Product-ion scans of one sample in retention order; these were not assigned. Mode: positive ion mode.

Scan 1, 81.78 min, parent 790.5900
227.200=148
233.175=999
234.178=108
251.184=105
283.262=101
291.216=222
309.278=124
447.292=118
505.336=144
521.455=247
563.376=198
621.420=189
679.464=169
737.497=160
738.502=95
788.043=423
788.541=268
789.044=110

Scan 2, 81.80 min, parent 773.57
233.175=999
234.178=122
251.185=138
291.216=264
309.227=102
355.069=113
367.267=161
383.205=261
389.250=103
413.266=95
425.310=114
447.293=202
505.336=205
563.375=231
621.418=190
679.456=177
737.500=208
771.485=191

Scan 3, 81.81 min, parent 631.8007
133.086=277
149.023=277
157.122=417
175.133=999
227.201=180
233.174=443
247.206=201
291.235=189
377.806=158
381.799=203
389.252=168
413.265=234
422.803=575
425.735=167
426.797=180
447.291=209
505.334=174
563.376=162

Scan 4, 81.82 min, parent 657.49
215.164=89
227.200=293
233.174=999
234.178=131
251.185=134
283.262=93
291.216=246
309.226=154
349.258=101
367.270=195
389.251=226
413.266=103
425.310=105
447.291=241
505.335=239
563.377=221
621.413=215
655.355=94

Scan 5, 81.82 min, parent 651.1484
149.023=139
157.122=402
159.138=90
171.138=57
175.133=999
176.136=105
177.112=92
227.201=68
231.115=51
233.174=467
234.178=68
251.185=55
291.215=84
389.248=55
447.293=68
505.334=91
563.376=80
621.415=104

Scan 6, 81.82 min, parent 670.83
149.023=513
157.122=387
175.133=999
176.136=115
225.043=93
227.200=547
233.174=453
285.009=239
299.061=221
355.069=205
359.028=196
360.028=142
361.026=205
389.251=165
447.291=179
505.333=163
563.376=147
621.417=159

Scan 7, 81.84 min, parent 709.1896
149.023=119
157.122=409
159.138=87
174.072=108
175.133=999
176.136=100
227.200=519
228.204=83
232.114=74
233.174=445
291.216=101
389.249=79
447.293=103
505.335=104
563.380=74
621.418=98
679.460=88
707.487=270

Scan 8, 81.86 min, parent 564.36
172.094=348
173.078=82
175.133=109
177.112=250
282.278=84
310.310=69
389.805=93
403.786=69
405.822=91
407.817=582
413.266=181
414.269=58
423.833=139
425.827=923
443.838=250
463.804=109
479.820=119
481.816=999

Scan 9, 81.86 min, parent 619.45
175.133=999
176.136=141
227.201=131
230.248=100
233.174=500
283.262=87
291.215=117
309.228=85
367.268=79
389.251=136
447.293=163
477.823=119
493.839=143
495.834=332
505.334=163
563.376=166
617.457=145
619.441=431

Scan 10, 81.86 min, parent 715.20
215.164=101
227.200=478
231.159=64
233.174=999
234.178=135
251.185=123
291.216=246
309.226=151
349.257=96
367.268=175
389.250=134
407.300=67
425.310=109
447.292=212
505.335=204
563.376=203
621.417=208
679.460=235

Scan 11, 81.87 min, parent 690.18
227.201=168
232.113=129
233.175=999
234.177=139
255.231=120
261.134=118
291.215=198
301.140=138
309.226=129
349.256=126
389.253=158
413.265=215
447.291=242
505.332=248
563.378=231
564.380=108
621.422=203
679.459=312

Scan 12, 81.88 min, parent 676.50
227.200=66
233.174=999
234.178=126
247.205=181
251.184=68
255.231=62
283.263=168
291.217=235
309.227=79
349.257=130
367.267=148
389.248=231
425.308=70
447.292=290
505.333=289
563.378=285
564.378=123
621.420=260

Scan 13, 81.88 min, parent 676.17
203.093=61
227.200=120
233.174=999
234.178=154
247.206=123
251.184=122
255.232=64
291.218=144
291.229=154
309.227=129
367.268=107
389.249=155
425.308=59
447.293=249
448.296=58
505.332=268
563.376=224
621.423=257

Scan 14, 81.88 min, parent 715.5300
215.164=106
227.200=953
228.203=120
233.174=999
234.178=149
251.185=129
291.216=275
309.226=167
349.257=100
367.267=182
389.250=158
425.310=121
447.292=248
505.333=288
563.375=193
621.417=271
679.459=241
680.467=125

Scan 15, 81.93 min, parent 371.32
111.044=203
129.055=276
133.086=56
147.065=47
167.055=32
266.998=32
268.978=119
285.009=999
286.010=271
287.007=171
299.061=86
303.020=31
355.069=193
356.070=76
357.068=53

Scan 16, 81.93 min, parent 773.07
233.175=999
234.178=135
251.185=115
291.216=193
309.227=137
355.068=95
367.270=143
383.204=229
389.252=95
413.267=103
425.309=135
447.292=137
505.333=136
563.374=152
621.418=161
679.457=191
737.501=144
771.488=234

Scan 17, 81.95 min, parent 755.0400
227.200=243
233.174=999
291.216=269
313.198=198
331.210=183
367.269=215
389.250=617
447.292=720
505.333=639
506.337=227
563.376=605
564.381=255
621.418=701
622.422=267
679.459=692
680.463=256
737.501=587
738.508=233

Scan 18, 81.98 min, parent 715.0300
215.163=115
227.200=594
231.159=64
233.175=999
234.178=153
251.185=131
291.216=252
309.226=117
349.256=92
367.270=188
389.252=131
413.265=66
425.309=109
447.292=203
505.335=181
563.377=214
621.419=202
679.459=185

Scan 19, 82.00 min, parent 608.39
175.133=999
176.136=116
177.112=246
217.105=119
219.211=107
233.175=455
239.095=103
285.009=363
299.061=150
313.198=130
331.209=181
355.070=443
359.028=122
389.250=480
447.293=539
505.334=413
506.334=88
563.377=322

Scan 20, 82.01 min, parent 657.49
215.164=92
227.200=229
231.159=85
233.175=999
234.178=116
251.184=122
291.216=197
309.226=153
349.257=83
367.269=190
389.250=135
413.266=84
425.311=103
441.296=86
447.292=133
505.336=183
563.380=150
621.417=179

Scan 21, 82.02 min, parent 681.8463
157.122=355
175.133=999
176.136=107
233.175=500
285.009=125
291.216=122
359.028=180
389.251=160
439.202=113
447.293=227
495.265=516
496.269=219
505.333=211
551.329=236
552.332=100
563.376=239
621.418=240
679.459=836

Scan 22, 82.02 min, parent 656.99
215.164=113
227.201=352
233.175=999
234.178=158
251.185=94
291.216=208
309.228=210
312.127=58
349.257=105
367.267=163
389.251=194
425.312=125
441.296=99
447.293=244
505.331=260
563.374=272
621.417=256
655.367=164

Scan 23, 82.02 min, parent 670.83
149.023=350
157.122=282
175.133=575
227.200=999
233.174=290
283.263=126
285.009=266
299.061=168
355.069=173
359.028=215
360.028=130
361.026=175
389.250=197
447.292=223
448.297=104
505.334=207
563.374=165
621.419=156

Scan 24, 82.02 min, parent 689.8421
149.023=234
157.122=374
159.138=95
175.133=999
176.136=107
227.200=92
233.175=471
291.215=104
389.251=109
413.265=94
447.293=145
505.333=142
563.376=166
621.418=150
679.459=183
687.136=119
687.466=154
687.803=85

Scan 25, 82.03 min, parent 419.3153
57.071=308
71.086=639
72.090=37
85.102=323
89.060=72
121.065=72
149.023=999
150.027=98

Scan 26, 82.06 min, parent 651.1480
149.024=166
157.122=431
159.138=99
171.137=102
174.072=135
175.070=70
175.133=999
176.136=105
177.112=149
203.093=104
227.200=142
232.113=74
233.175=470
234.178=76
261.134=66
291.216=90
447.291=74
649.431=115

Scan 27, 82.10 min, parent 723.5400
233.174=999
291.213=229
309.227=174
313.198=135
331.210=151
367.268=202
389.250=419
425.311=149
438.287=168
447.292=537
467.309=146
496.328=141
505.334=487
563.377=551
621.419=523
622.424=129
679.458=569
680.462=167

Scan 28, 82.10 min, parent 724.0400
233.175=952
234.177=147
291.212=196
313.199=169
331.209=251
367.268=170
389.250=763
425.310=153
447.292=999
503.318=171
505.334=890
563.377=825
564.382=151
621.418=800
622.420=160
677.446=150
679.460=745
721.475=189

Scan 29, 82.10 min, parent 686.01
223.064=197
225.043=267
233.175=999
285.009=449
299.061=285
355.069=535
356.070=229
359.028=959
360.029=457
361.025=293
389.252=342
447.292=501
505.335=491
563.377=457
621.420=474
679.461=602
683.435=319
684.436=368

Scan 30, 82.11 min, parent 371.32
111.044=169
129.055=235
133.086=40
147.065=44
167.056=31
266.998=33
268.978=126
285.009=999
286.010=269
287.007=167
299.061=82
303.020=30
355.069=178
356.070=66
357.068=50

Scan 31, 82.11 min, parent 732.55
215.163=93
233.175=999
234.178=140
251.185=114
291.216=263
309.227=115
349.258=77
367.267=124
389.251=102
407.299=80
425.310=117
447.294=110
505.334=128
563.375=106
621.416=179
679.459=179
730.000=290
730.505=154

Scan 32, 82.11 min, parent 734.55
215.164=87
227.201=194
233.175=999
234.178=155
251.185=113
255.232=93
291.216=251
309.226=127
349.257=113
367.269=139
389.251=110
425.312=96
447.293=164
505.333=176
563.377=190
621.418=188
679.459=231
680.460=85

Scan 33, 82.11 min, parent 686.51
223.063=219
225.042=202
233.174=999
285.009=448
291.216=283
299.061=267
355.070=429
356.069=184
359.028=833
360.029=366
361.026=286
389.250=231
447.292=288
505.333=252
563.375=184
621.417=268
679.459=273
684.437=211

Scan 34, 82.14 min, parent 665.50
227.201=228
233.174=999
251.185=151
291.216=243
309.227=197
359.028=776
367.269=242
389.250=269
425.309=162
439.202=178
447.292=419
495.266=701
496.268=290
505.333=344
551.327=140
563.376=308
621.418=323
663.455=272

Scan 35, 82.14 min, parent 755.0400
227.200=231
233.174=839
291.215=207
313.198=251
331.207=263
389.250=756
447.292=999
448.296=280
505.334=908
506.338=236
563.376=881
564.380=298
621.418=854
622.424=309
679.460=844
680.463=314
737.500=685
738.501=316

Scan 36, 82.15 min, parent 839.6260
116.079=43
117.091=999
118.095=63
157.122=278
159.138=58
175.133=606
176.136=56
227.201=57
233.175=219
389.249=78
447.293=89
505.332=115
563.378=112
621.415=85
679.463=111
737.497=92
738.503=46
795.541=122

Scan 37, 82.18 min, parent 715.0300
215.164=92
227.200=447
231.159=70
233.174=999
234.178=132
251.185=138
291.216=226
309.226=158
349.258=89
367.268=159
389.250=128
425.310=129
447.292=177
505.335=166
563.375=170
621.417=181
622.422=79
679.458=252

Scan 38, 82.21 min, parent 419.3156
57.071=306
71.086=627
72.090=34
85.102=328
89.060=50
121.065=45
149.023=999
150.027=91

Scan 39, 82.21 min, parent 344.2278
87.045=41
89.060=999
90.064=48
98.985=303
133.086=411
174.992=46
177.112=43

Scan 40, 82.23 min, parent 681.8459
149.023=89
157.122=274
175.133=679
233.174=346
285.009=84
291.215=72
359.028=126
389.250=129
439.203=104
447.293=187
495.266=515
496.269=225
505.334=194
551.328=202
552.332=111
563.376=219
621.419=203
679.460=999

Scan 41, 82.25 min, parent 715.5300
215.163=119
227.200=493
231.159=73
233.174=999
234.178=134
251.185=110
291.216=270
309.227=159
349.258=86
367.269=197
389.249=132
425.309=131
447.292=207
505.334=163
563.374=195
621.417=199
679.461=175
680.461=73

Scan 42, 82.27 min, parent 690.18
227.200=158
232.114=97
233.174=999
234.178=155
251.185=107
291.216=214
301.141=112
309.227=134
349.258=109
367.269=125
389.251=160
413.266=188
447.293=242
505.334=213
563.376=207
621.418=241
622.421=85
679.459=222

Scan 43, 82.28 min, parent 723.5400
233.175=999
234.178=137
251.184=158
291.214=231
309.228=166
349.258=117
367.268=208
389.251=277
409.266=116
425.312=148
447.292=520
467.311=116
505.334=420
563.376=372
621.419=463
679.461=428
680.461=121
721.471=148

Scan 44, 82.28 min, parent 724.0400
215.164=107
233.175=999
234.178=136
251.185=144
291.214=276
309.227=173
313.198=167
331.208=165
367.270=199
389.250=491
425.310=171
447.292=623
505.334=550
563.377=491
621.418=530
622.423=130
679.460=575
680.461=149

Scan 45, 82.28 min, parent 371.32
111.044=240
129.055=310
133.086=45
147.065=59
266.998=33
268.978=130
269.979=34
285.009=999
286.010=274
287.007=177
299.061=93
355.070=189
356.070=71
357.069=47

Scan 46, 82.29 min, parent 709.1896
149.023=124
157.122=410
159.138=93
173.117=66
175.133=999
176.136=102
227.200=312
228.204=62
233.174=491
234.178=66
291.216=101
309.227=64
447.292=62
505.332=63
563.375=64
621.418=74
679.460=82
707.487=139

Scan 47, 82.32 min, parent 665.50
227.200=177
231.158=137
233.174=999
291.216=226
309.228=221
359.028=529
367.270=218
389.250=388
425.311=146
439.204=180
447.292=494
495.265=568
496.266=277
505.334=516
551.325=142
563.375=423
621.417=453
622.425=140

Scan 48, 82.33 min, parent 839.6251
117.091=999
118.095=72
149.023=67
157.122=344
159.138=82
175.133=602
176.136=58
227.200=62
233.174=250
291.216=65
389.250=70
447.291=113
505.334=131
563.374=129
621.422=108
679.461=128
737.502=151
795.543=151

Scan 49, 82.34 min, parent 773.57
233.175=999
251.184=167
291.216=300
309.227=168
349.257=162
367.268=206
383.202=357
389.249=152
413.263=126
425.310=162
447.293=208
505.335=253
563.375=239
621.417=191
679.459=185
737.501=254
738.504=155
771.485=378

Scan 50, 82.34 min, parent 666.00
227.200=175
233.174=999
234.178=168
285.010=215
291.216=250
309.227=167
331.208=185
359.028=954
360.028=183
367.268=206
389.250=579
439.202=153
447.292=710
495.264=400
496.269=263
505.333=573
563.377=508
621.417=584

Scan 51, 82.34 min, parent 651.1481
149.023=128
157.122=413
159.138=106
171.138=75
174.072=99
175.133=999
176.136=97
177.112=141
203.093=65
227.201=98
232.113=59
233.174=463
251.185=61
291.216=87
447.292=69
505.332=68
563.378=74
621.417=84

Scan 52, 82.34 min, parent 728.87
157.122=387
167.034=146
175.133=999
233.174=461
313.199=118
331.208=158
389.250=352
390.254=123
447.292=431
448.296=184
505.334=429
506.338=197
563.376=372
564.379=223
621.419=348
622.421=210
679.459=320
680.464=173

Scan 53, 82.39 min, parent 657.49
203.092=88
215.164=89
227.200=350
233.175=999
234.177=154
251.185=155
283.263=58
291.216=172
309.227=148
349.257=92
367.269=157
389.251=97
425.309=115
441.299=97
447.290=110
505.338=57
563.375=89
621.415=119

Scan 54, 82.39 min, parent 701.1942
149.023=187
157.122=343
159.138=99
175.133=999
176.137=88
227.200=80
233.174=493
234.178=71
251.185=67
291.216=127
389.250=156
447.293=178
505.336=155
563.375=213
621.418=223
679.461=219
680.461=90
699.476=931

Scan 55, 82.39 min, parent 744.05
225.043=171
233.174=999
285.009=317
291.216=217
299.061=774
300.062=383
301.059=288
355.069=331
359.028=378
360.028=221
389.251=270
447.293=459
505.334=415
563.375=373
621.416=449
679.461=423
737.504=475
738.503=250

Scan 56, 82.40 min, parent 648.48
203.093=498
232.113=505
233.174=999
255.231=326
261.134=310
381.799=308
389.250=437
408.787=393
409.268=299
425.735=384
426.796=959
438.286=295
441.291=346
447.292=445
505.333=480
563.376=351
621.417=469
646.496=412

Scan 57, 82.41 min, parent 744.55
233.175=999
285.010=291
291.216=243
299.061=563
300.062=303
301.060=268
355.069=257
359.028=287
389.251=349
447.292=525
496.328=214
505.335=336
563.377=486
621.419=515
679.461=427
680.464=271
737.504=586
738.507=268

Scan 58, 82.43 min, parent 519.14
149.045=179
167.055=142
175.133=51
177.112=228
223.063=61
225.043=93
239.095=71
281.050=101
283.028=57
299.061=999
300.062=273
301.059=127
344.976=239
345.976=83
346.974=44
359.029=95
413.265=51
415.036=42

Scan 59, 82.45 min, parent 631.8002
133.086=192
149.023=266
157.122=419
159.138=94
175.133=999
176.136=95
227.201=111
233.174=410
247.206=115
291.230=84
389.251=99
413.266=186
422.803=392
423.803=91
447.292=130
505.333=133
563.376=123
621.417=112

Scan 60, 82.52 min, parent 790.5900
227.200=134
233.174=999
234.178=138
251.185=111
291.216=299
309.227=117
349.258=113
447.291=183
505.333=102
521.455=131
563.373=132
621.418=116
679.458=239
737.507=173
738.508=107
788.043=621
788.547=285
789.042=133

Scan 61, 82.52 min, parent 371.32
111.044=141
129.055=203
133.086=31
147.065=31
268.978=136
285.009=999
286.010=270
287.007=151
299.061=91
355.069=189
356.070=79
357.068=41

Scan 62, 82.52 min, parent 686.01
233.174=987
285.009=308
291.216=270
299.061=283
355.069=393
359.028=999
360.029=390
389.251=676
447.292=802
448.294=286
467.308=306
505.334=806
563.376=796
621.419=773
679.459=844
680.464=353
683.432=372
684.439=387

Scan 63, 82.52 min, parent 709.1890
149.023=158
157.122=378
159.138=115
174.072=119
175.133=999
176.136=104
203.092=90
227.200=510
232.113=86
233.174=485
291.216=117
447.292=94
505.335=82
563.373=88
621.416=88
679.460=115
706.817=95
707.487=244

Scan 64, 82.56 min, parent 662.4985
149.023=90
157.122=386
175.133=999
176.136=90
227.200=160
233.174=490
291.215=119
389.250=202
439.203=298
447.292=319
495.265=924
496.268=243
505.334=316
551.328=167
563.376=322
564.381=93
621.417=326
622.422=102

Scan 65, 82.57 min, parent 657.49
215.164=137
227.200=345
233.174=999
234.178=158
251.185=177
291.216=269
309.227=164
349.257=109
367.267=190
389.251=177
413.266=108
425.736=120
441.298=114
447.292=221
505.333=222
563.374=219
621.416=257
655.345=139

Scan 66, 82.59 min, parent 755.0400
227.201=238
233.175=999
291.216=233
313.198=241
331.208=183
371.240=256
389.250=644
447.292=763
505.333=752
506.339=198
509.453=160
563.377=709
621.416=627
622.420=187
679.460=651
680.464=213
737.502=512
738.509=276

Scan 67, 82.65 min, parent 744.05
233.174=999
234.178=188
285.009=269
291.216=266
299.061=662
300.062=302
301.059=213
355.070=262
359.027=325
389.250=381
447.292=473
505.335=472
563.376=503
621.418=556
679.460=501
680.463=187
737.501=610
738.505=250

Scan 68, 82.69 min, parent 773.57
231.159=108
233.175=999
234.178=143
251.185=159
291.216=221
309.226=125
367.268=162
383.204=140
389.252=131
413.266=104
425.311=105
447.290=191
505.333=252
563.377=264
621.419=251
679.456=247
737.502=206
771.487=138

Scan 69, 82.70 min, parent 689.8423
149.023=201
157.122=356
159.138=96
174.072=92
175.133=999
176.136=87
227.200=95
233.174=452
291.214=92
301.142=85
389.251=159
413.266=126
447.292=189
505.335=227
563.376=229
621.418=217
622.423=84
679.459=201

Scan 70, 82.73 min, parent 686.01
233.174=999
285.009=249
291.216=270
299.062=179
309.227=170
355.069=256
359.028=611
360.029=196
361.025=183
389.251=393
447.293=375
505.335=473
506.335=192
563.376=417
621.417=410
622.423=208
679.458=498
680.460=154

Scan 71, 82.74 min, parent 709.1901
149.023=168
157.122=388
159.138=110
173.118=83
174.072=122
175.133=999
176.136=116
203.092=83
227.200=470
228.204=87
233.174=469
291.216=119
389.250=83
447.293=103
621.417=98
679.458=102
706.816=96
707.490=353

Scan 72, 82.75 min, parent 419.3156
57.071=339
71.086=653
72.090=37
85.102=352
89.060=57
121.065=60
149.023=999
150.027=90

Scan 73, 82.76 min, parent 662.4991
157.122=159
175.133=410
227.201=155
233.174=197
291.215=55
383.141=73
389.251=119
439.203=350
440.206=97
447.292=183
495.266=999
496.269=302
505.334=178
551.328=174
552.331=70
563.376=150
621.418=185
622.419=59

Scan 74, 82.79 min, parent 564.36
172.094=290
173.078=68
177.112=151
301.140=44
389.805=101
403.785=71
405.822=96
407.816=660
413.266=193
414.268=61
423.832=129
425.827=999
426.827=49
443.838=192
463.806=146
479.821=127
481.816=908
482.816=53

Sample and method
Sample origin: Theonella swinhoei
Instrument: Q Exactive
Preparation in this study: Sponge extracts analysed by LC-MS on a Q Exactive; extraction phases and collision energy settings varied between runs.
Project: Theonella swinhoei (white chemotype)
Repository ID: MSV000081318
